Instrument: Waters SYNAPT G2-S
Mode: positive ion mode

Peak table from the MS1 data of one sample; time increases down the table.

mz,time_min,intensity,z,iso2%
836.612,12.45,2.8e3,-,-
177.113,12.45,2.5e3,-,-
359.206,12.45,2.4e3,-,-
552.324,12.45,2.3e3,-,-
133.086,12.45,2.1e3,-,-
1092.998,12.45,2.0e3,-,-
149.133,12.45,1.8e3,-,-
627.527,12.45,1.6e3,-,-
731.603,12.45,1.6e3,-,-
576.296,12.45,1.5e3,-,-
247.205,12.45,1.3e3,-,-
458.345,12.47,6.6e3,1,-
313.212,12.47,5.7e3,1,-
619.366,12.47,5.4e3,1,21
299.221,12.47,5.2e3,-,-
375.248,12.47,4.8e3,-,-
565.354,12.47,4.2e3,-,-
561.107,12.47,3.7e3,1,-
271.153,12.47,3.1e3,-,-
731.537,12.47,1.9e3,-,-
189.164,12.47,1.5e3,-,-
481.295,12.47,1.1e3,-,-
763.481,12.47,1.1e3,-,-
771.504,12.49,3.6e3,-,-
305.189,12.49,2.8e3,-,-
397.295,12.49,2.3e3,-,-
581.340,12.49,1.7e3,-,-
219.187,12.49,1.5e3,-,-
119.086,12.49,1.5e3,-,-
770.565,12.49,1.4e3,-,-
663.458,12.49,1.0e3,-,-
707.447,12.51,3.0e3,-,-
455.343,12.51,2.0e3,-,-
217.105,12.51,1.8e3,-,-
425.324,12.51,1.8e3,-,-
581.336,12.51,1.8e3,-,-
282.051,12.51,1.7e3,-,-
735.571,12.51,1.7e3,-,-
744.581,12.51,1.7e3,-,-
512.339,12.51,1.6e3,-,-
283.047,12.51,1.2e3,-,-
399.282,12.53,6.7e3,-,-
971.559,12.53,4.9e3,1,-
413.297,12.53,4.5e3,-,-
425.212,12.53,3.7e3,-,-
421.266,12.53,2.8e3,-,-
567.297,12.53,1.6e3,-,-
105.070,12.53,1.6e3,-,-
259.168,12.53,1.2e3,-,-
691.409,12.53,1.1e3,-,-
219.211,12.53,1.0e3,-,-
761.574,12.55,5.2e3,-,-
955.589,12.55,3.9e3,1,-
552.332,12.55,3.8e3,-,-
691.424,12.55,3.4e3,-,-
111.092,12.55,2.5e3,-,-
952.575,12.55,2.4e3,-,-
692.528,12.55,2.1e3,-,-
735.548,12.55,1.9e3,-,-
363.250,12.55,1.8e3,-,-
689.529,12.55,1.8e3,-,-
469.317,12.55,1.3e3,-,-
733.471,12.55,1.1e3,-,-
767.540,12.57,5.0e3,-,-
659.394,12.57,2.2e3,-,-
746.555,12.57,2.1e3,-,-
716.517,12.57,2.0e3,-,-
203.179,12.57,1.7e3,-,-
614.481,12.57,1.6e3,-,-
430.298,12.57,1.4e3,-,-
805.493,12.57,1.1e3,-,-
361.364,12.57,1.1e3,-,-
809.581,12.58,3.9e3,-,-
243.210,12.58,2.9e3,-,-
692.504,12.58,2.6e3,-,-
908.541,12.58,2.4e3,-,-
743.540,12.58,2.2e3,-,-
719.424,12.58,2.0e3,-,-
593.330,12.58,1.9e3,-,-
665.393,12.58,1.8e3,-,-
299.110,12.58,1.8e3,-,-
652.584,12.58,1.8e3,-,-
287.273,12.58,1.6e3,-,-
161.082,12.58,1.5e3,-,-
731.601,12.58,1.5e3,-,-
323.157,12.58,1.3e3,-,-
718.572,12.58,1.3e3,-,-
721.475,12.60,3.4e3,-,-
161.133,12.60,3.2e3,-,-
619.378,12.60,3.1e3,-,-
182.190,12.60,2.8e3,-,-
259.241,12.60,1.5e3,-,-
601.516,12.60,1.4e3,-,-
697.650,12.60,1.4e3,-,-
747.569,12.60,1.3e3,-,-
481.300,12.60,1.1e3,-,-
135.117,12.62,3.1e3,-,-
175.148,12.62,2.0e3,-,-
820.507,12.62,1.8e3,-,-
691.494,12.62,1.6e3,-,-
865.522,12.62,1.5e3,-,-
679.456,12.62,1.4e3,-,-
524.368,12.63,3.7e3,-,-
147.117,12.63,2.7e3,-,-
471.058,12.63,2.1e3,-,-
661.494,12.63,1.9e3,-,-
257.226,12.63,1.8e3,-,-
847.544,12.63,1.8e3,-,-
823.526,12.63,1.6e3,-,-
665.404,12.63,1.5e3,-,-
723.485,12.63,1.5e3,-,-
552.339,12.63,1.4e3,-,-
835.584,12.63,1.2e3,-,-
682.522,12.63,1.2e3,-,-
700.542,12.63,1.1e3,-,-
791.577,12.63,1.1e3,-,-
341.193,12.63,1.0e3,-,-
227.127,12.63,1.0e3,-,-
327.227,12.65,4.8e3,-,-
647.396,12.65,4.7e3,1,-
692.493,12.65,3.2e3,-,-
637.412,12.65,3.1e3,-,-
776.463,12.65,1.9e3,-,-
230.248,12.65,1.9e3,-,-
451.296,12.65,1.8e3,-,-
809.567,12.65,1.7e3,-,-
409.248,12.65,1.4e3,-,-
250.178,12.65,1.4e3,-,-
811.584,12.65,1.2e3,-,-
459.291,12.65,9.7e2,-,-
565.353,12.67,5.1e3,-,-
719.417,12.67,4.6e3,-,-
229.272,12.67,4.3e3,-,-
241.154,12.67,3.4e3,-,-
383.313,12.67,2.9e3,-,-
423.307,12.67,2.8e3,-,-
791.470,12.67,2.6e3,-,-
689.397,12.67,2.2e3,-,-
656.528,12.67,2.1e3,-,-
565.342,12.67,2.1e3,-,-
661.504,12.67,1.6e3,-,-
675.502,12.67,1.6e3,-,-
167.129,12.67,1.6e3,-,-
729.587,12.67,1.3e3,-,-
114.103,12.67,1.3e3,-,-
309.277,12.67,1.2e3,-,-
615.489,12.67,1.2e3,-,-
428.374,12.67,1.2e3,-,-
235.168,12.67,1.1e3,-,-
181.109,12.67,1.1e3,-,-
367.258,12.69,6.6e3,1,-
211.144,12.69,5.6e3,-,-
707.397,12.69,4.7e3,1,-
343.222,12.69,2.9e3,-,-
100.957,12.69,2.8e3,-,-
756.528,12.69,2.6e3,-,-
644.391,12.69,2.5e3,-,-
483.340,12.69,2.3e3,-,-
648.463,12.69,2.2e3,-,-
122.071,12.69,2.2e3,-,-
848.549,12.69,1.9e3,-,-
716.553,12.69,1.9e3,-,-
178.109,12.69,1.7e3,-,-
832.575,12.69,1.6e3,-,-
577.353,12.69,1.5e3,-,-
722.484,12.69,1.5e3,-,-
188.094,12.69,1.4e3,-,-
589.477,12.69,1.4e3,-,-
187.097,12.69,1.4e3,-,-
215.126,12.69,1.4e3,-,-
751.478,12.69,1.3e3,-,-
111.079,12.69,1.1e3,-,-
366.268,12.69,1.1e3,-,-
312.362,12.69,9.5e2,-,-
407.275,12.70,5.1e3,-,-
549.378,12.70,3.2e3,-,-
336.324,12.70,2.7e3,-,-
132.077,12.70,2.6e3,-,-
742.474,12.70,2.4e3,-,-
211.206,12.70,2.3e3,-,-
296.204,12.70,2.2e3,-,-
233.226,12.70,1.9e3,-,-
607.407,12.70,1.6e3,-,-
722.473,12.70,1.4e3,-,-
123.117,12.70,1.3e3,-,-
176.094,12.70,1.2e3,-,-
304.299,12.70,1.2e3,-,-
245.138,12.70,1.2e3,-,-
467.251,12.70,1.1e3,-,-
204.124,12.70,1.1e3,-,-
267.206,12.70,9.9e2,-,-
493.321,12.72,4.0e3,-,-
139.988,12.72,3.4e3,-,-
376.317,12.72,3.2e3,-,-
675.516,12.72,2.9e3,-,-
549.370,12.72,2.6e3,-,-
535.357,12.72,2.5e3,-,-
307.262,12.72,2.1e3,-,-
138.103,12.72,2.0e3,-,-
126.103,12.72,1.9e3,-,-
